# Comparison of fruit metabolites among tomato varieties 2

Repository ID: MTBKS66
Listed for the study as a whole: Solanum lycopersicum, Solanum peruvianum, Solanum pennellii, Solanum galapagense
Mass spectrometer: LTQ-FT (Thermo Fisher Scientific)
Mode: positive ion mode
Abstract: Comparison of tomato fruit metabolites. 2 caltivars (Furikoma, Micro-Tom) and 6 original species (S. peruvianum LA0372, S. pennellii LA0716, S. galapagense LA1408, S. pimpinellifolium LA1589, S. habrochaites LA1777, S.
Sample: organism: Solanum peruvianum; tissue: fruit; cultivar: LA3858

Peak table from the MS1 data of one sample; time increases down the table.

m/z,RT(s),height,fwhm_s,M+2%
1139.668,58,8.7e3,13,-
1080.900,58,8.2e3,11,-
1361.756,58,7.0e3,18,-
310.006,58,5.0e3,26,-
1362.255,58,4.9e3,11,-
308.004,60,2.1e4,8,-
821.917,60,7.1e3,8,-
1125.697,60,6.4e3,11,-
810.344,60,5.1e3,22,-
818.901,60,3.9e3,18,-
641.274,61,6.1e3,6,-
376.040,66,5.6e4,40,-
376.035,66,9.5e3,21,-
269.812,68,9.1e3,49,-
179.874,68,7.0e3,10,-
540.603,68,5.8e3,30,-
810.966,68,5.8e3,38,-
541.284,69,9.8e3,40,-
570.329,71,2.2e4,30,-
313.993,71,1.4e4,45,-
625.280,71,1.0e4,47,-
553.586,71,6.0e3,30,-
309.000,71,3.7e3,13,-
378.036,72,6.0e4,54,-
265.954,72,5.8e4,14,-
267.951,72,5.5e4,26,-
553.600,72,3.4e4,51,-
821.411,72,8.4e3,21,-
609.746,72,4.7e3,14,-
269.949,76,1.5e4,32,-
810.465,79,6.2e3,23,-
269.948,80,1.6e4,14,-
810.938,80,1.6e4,6,-
359.746,80,1.2e4,73,-
608.269,80,6.6e3,28,-
1139.654,85,1.5e4,15,-
269.812,85,9.2e3,52,-
821.407,85,8.0e3,10,-
310.997,85,7.3e3,13,-
570.316,85,3.4e3,10,-
